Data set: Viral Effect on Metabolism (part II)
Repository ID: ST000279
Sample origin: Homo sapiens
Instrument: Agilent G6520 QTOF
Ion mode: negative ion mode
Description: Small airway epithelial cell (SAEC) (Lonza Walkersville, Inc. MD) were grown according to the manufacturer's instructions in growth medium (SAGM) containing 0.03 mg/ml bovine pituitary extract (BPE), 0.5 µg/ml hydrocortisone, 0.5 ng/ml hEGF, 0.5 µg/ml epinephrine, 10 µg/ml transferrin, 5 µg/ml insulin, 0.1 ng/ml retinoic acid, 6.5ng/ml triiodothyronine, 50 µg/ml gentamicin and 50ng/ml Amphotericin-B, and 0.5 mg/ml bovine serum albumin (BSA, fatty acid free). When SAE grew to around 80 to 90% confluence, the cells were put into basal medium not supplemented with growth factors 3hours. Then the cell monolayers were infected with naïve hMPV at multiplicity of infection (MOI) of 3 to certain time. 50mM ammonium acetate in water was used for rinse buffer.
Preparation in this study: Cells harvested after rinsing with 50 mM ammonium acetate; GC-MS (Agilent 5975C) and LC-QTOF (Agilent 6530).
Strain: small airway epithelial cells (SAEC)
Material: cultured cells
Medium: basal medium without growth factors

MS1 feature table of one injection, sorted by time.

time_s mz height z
1610 347.212 2.1e3 -
1610 417.272 1.8e3 -
1610 445.286 1.8e3 -
1610 436.282 1.7e3 -
1610 462.295 1.6e3 -
1610 775.435 1.4e3 -
1610 517.288 1.3e3 -
1610 278.155 1.2e3 -
1610 488.285 1.0e3 -
1610 664.335 9.1e2 -
1611 583.341 2.8e3 -
1611 663.345 1.6e3 1
1611 287.221 1.5e3 -
1611 1088.315 1.5e3 -
1611 571.241 1.1e3 -
1611 478.309 1.1e3 -
1611 756.458 1.0e3 -
1611 500.272 9.1e2 -
1612 499.280 2.0e3 -
1612 192.070 2.0e3 -
1612 1088.617 1.7e3 -
1612 635.365 1.5e3 -
1612 502.349 1.4e3 -
1612 446.278 1.3e3 -
1612 601.354 1.3e3 -
1612 650.415 1.1e3 -
1612 513.285 1.0e3 -
1612 533.259 1.0e3 -
1612 375.187 9.3e2 -
1613 432.265 2.5e3 -
1613 1120.136 2.2e3 -
1613 1119.908 2.0e3 3
1613 460.308 1.8e3 -
1613 1088.519 1.7e3 -
1613 1120.019 1.7e3 -
1613 392.243 1.4e3 -
1613 566.313 1.3e3 -
1613 603.347 1.3e3 -
1613 286.101 1.1e3 -
1613 235.111 1.1e3 -
